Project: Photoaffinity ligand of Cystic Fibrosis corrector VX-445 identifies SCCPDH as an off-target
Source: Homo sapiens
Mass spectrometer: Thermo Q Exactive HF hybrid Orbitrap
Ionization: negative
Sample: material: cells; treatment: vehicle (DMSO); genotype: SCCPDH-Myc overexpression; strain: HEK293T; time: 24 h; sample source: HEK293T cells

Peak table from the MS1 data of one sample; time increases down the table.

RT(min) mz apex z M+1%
7.79 202.997 7.3e4 - -
7.80 220.988 4.0e4 - -
7.80 129.019 3.9e4 - -
7.80 148.049 2.0e5 1 7
7.80 153.000 4.8e4 - -
7.80 267.010 3.9e4 - -
7.80 511.079 2.4e4 - -
7.81 245.971 2.3e5 1 7
7.81 96.970 1.5e5 - -
7.81 435.040 3.6e4 - -
7.81 211.006 2.3e4 - -
7.81 293.099 1.3e5 1 13
7.81 347.019 9.5e4 1 13
7.81 244.023 5.7e4 - -
7.81 331.046 4.8e4 - -
7.81 359.045 4.6e4 - -
7.81 484.116 4.5e4 - -
7.81 351.014 3.7e4 - -
7.81 371.001 3.4e4 - -
7.81 188.981 3.4e4 - -
7.82 337.063 2.6e5 1 12
7.82 346.010 1.1e5 - -
7.82 266.005 9.0e4 - -
7.82 94.995 6.1e4 - -
7.82 369.000 5.6e4 - -
7.82 452.171 4.3e4 - -
7.82 331.055 3.1e4 - -
7.82 227.960 2.9e4 - -
7.82 246.971 2.5e4 - -
7.82 538.036 2.4e4 - -
7.82 168.027 6.9e4 - -
7.82 515.046 4.4e4 - -
7.82 506.098 3.9e4 1 32
7.82 252.994 3.6e4 - -
7.82 184.970 2.3e4 - -
7.83 96.970 1.6e5 - -
7.83 170.990 1.1e5 - -
7.83 147.042 9.2e4 - -
7.83 420.199 7.3e4 - -
7.83 235.003 4.2e4 - -
7.83 118.050 1.0e5 - -
7.83 201.981 5.4e4 - -
7.83 367.003 3.2e4 - -
7.83 299.016 2.7e4 - -
7.83 183.970 1.5e5 - -
7.83 148.050 1.4e5 - -
7.83 74.025 4.5e4 - -
7.83 353.027 2.5e4 - -
7.83 431.016 2.5e4 - -
7.84 118.917 3.0e4 - -
7.84 240.051 2.5e4 - -
7.84 437.023 2.5e4 - -
7.84 316.044 2.3e4 - -
7.84 191.019 1.4e5 - -
7.84 168.990 1.0e5 - -
7.84 317.007 3.7e4 - -
7.84 315.069 2.8e4 - -
7.84 331.022 2.8e4 - -
7.84 338.026 2.6e4 - -
7.84 381.019 2.4e4 - -
7.85 214.033 4.5e4 - -
7.85 343.995 3.5e4 - -
7.85 185.006 4.1e4 - -
7.85 134.017 3.2e4 - -
7.86 286.974 1.2e5 1 15
7.86 187.941 5.9e4 - -
7.86 285.000 3.4e4 - -
7.86 414.078 8.7e4 1 17
7.86 116.928 2.3e5 - -
7.86 100.933 1.6e5 - -
7.87 344.968 5.5e4 - -
7.87 436.060 2.9e4 - -
7.87 491.094 3.8e4 - -
7.89 231.931 2.1e5 - -
7.90 116.928 2.4e5 - -
7.90 243.027 2.8e4 - -
7.90 236.015 2.6e4 - -
7.91 231.023 2.6e4 - -
7.92 963.487 2.3e4 - -
7.93 403.149 4.2e4 1 17
7.94 963.988 2.6e4 1 31
7.95 135.029 1.3e5 - -
7.95 113.035 4.6e4 - -
7.95 217.083 4.0e4 - -
7.95 354.073 2.4e4 - -
7.96 100.933 1.3e5 - -
7.96 242.080 2.5e5 - -
7.96 199.033 3.2e4 - -
7.97 370.088 3.7e4 1 18
7.97 91.030 2.4e4 - -
7.99 195.008 7.1e4 - -
8.03 115.920 7.1e4 - -
8.03 106.040 5.3e4 - -
8.04 116.928 2.3e5 - -
8.04 359.169 2.7e4 - -
8.06 190.928 5.5e4 - -
8.08 91.030 2.6e4 - -
8.09 146.965 5.3e4 - -
8.10 224.077 3.7e4 - -
8.11 116.928 2.0e5 - -
8.11 383.115 7.0e4 - -
8.11 174.088 9.6e4 - -
8.11 132.867 5.6e4 - -
8.11 203.067 3.3e4 - -
8.11 242.076 2.4e4 - -
8.12 131.082 1.2e5 1 6
8.15 134.864 3.3e4 - -
8.16 116.928 2.0e5 - -
8.18 138.984 7.9e4 - -
8.18 238.994 7.2e4 - -
8.18 365.002 3.8e4 - -
8.18 282.036 2.9e4 - -
8.18 408.044 2.3e4 - -
8.19 343.020 2.1e5 1 8
8.19 78.959 1.5e5 - -
8.19 270.932 8.5e4 - -
8.19 386.062 8.0e4 1 9
8.21 138.984 1.3e5 - -
8.21 500.072 4.7e4 1 14
8.22 131.045 2.6e4 - -
8.22 228.996 2.3e4 - -
8.22 521.133 1.8e5 1 18
8.24 306.066 1.1e5 - -
8.24 306.062 3.8e4 - -
8.25 138.984 1.6e5 - -
8.25 686.143 3.7e4 - -
8.25 480.095 2.5e4 - -
8.26 170.987 3.9e4 - -
8.26 381.019 2.7e4 - -
8.26 231.931 2.6e5 - -
8.26 920.246 3.3e4 1 53
8.26 325.991 2.3e4 - -
8.27 78.959 1.4e5 - -
8.27 334.997 2.9e4 - -
8.27 431.016 2.5e4 - -
8.27 111.008 2.3e4 - -
8.27 187.941 6.9e4 - -
8.27 399.010 2.8e4 - -
8.27 481.013 2.4e4 - -
8.28 635.143 1.3e5 1 26
8.28 201.001 2.9e4 - -
8.28 474.059 2.4e4 - -
8.28 185.006 3.9e4 - -
8.28 666.073 3.2e4 - -
8.29 406.002 1.7e5 1 11
8.29 76.521 1.1e5 - -
8.29 267.010 4.5e4 - -
8.29 447.004 4.2e4 - -
8.29 128.034 2.4e5 - -
8.29 272.089 2.0e5 1 13
8.29 288.066 5.4e4 - -
8.29 76.521 5.4e4 - -
8.29 285.000 5.1e4 - -
8.29 99.926 3.4e4 - -
8.29 476.074 2.7e4 - -
8.29 307.074 1.6e5 - -
8.29 153.000 7.9e4 - -
8.29 115.003 6.5e4 - -
8.29 667.080 2.4e4 - -
8.29 423.008 2.3e4 - -
8.30 404.053 8.2e4 1 22
8.30 367.003 3.0e4 - -
8.30 254.078 2.9e4 - -
8.30 363.029 2.4e4 - -
8.30 573.261 2.4e4 - -
8.30 138.984 2.2e5 - -
8.30 309.076 8.9e4 - -
8.30 228.996 2.8e4 - -
8.30 116.053 2.4e4 - -
8.31 351.070 1.3e5 - -
8.31 167.996 9.4e4 - -
8.31 235.003 5.0e4 - -
8.31 291.049 4.5e4 - -
8.31 359.996 4.4e4 - -
8.31 102.056 4.1e4 - -
8.31 317.007 3.6e4 - -
8.31 390.870 2.6e4 - -
8.31 465.018 2.4e4 - -
8.31 128.035 2.2e5 - -
8.31 106.040 1.1e5 - -
8.31 374.114 6.8e4 1 19
8.31 94.995 6.0e4 - -
8.31 367.105 5.7e4 - -
8.31 168.981 5.3e4 - -
8.31 166.974 5.2e4 - -
8.31 188.981 3.1e4 - -
8.31 152.996 3.1e4 - -
8.31 277.973 3.0e4 - -
8.31 196.894 2.5e4 - -
8.31 120.993 2.4e4 - -
8.32 229.012 9.7e4 - -
8.32 249.055 7.9e4 - -
8.32 700.157 4.4e4 - -
8.32 349.013 4.2e4 - -
8.32 202.072 2.8e4 - -
8.32 118.926 2.3e4 - -
8.32 96.969 2.5e5 - -
8.32 87.009 1.0e5 - -
8.32 153.000 7.0e4 - -
8.32 118.050 6.3e4 - -
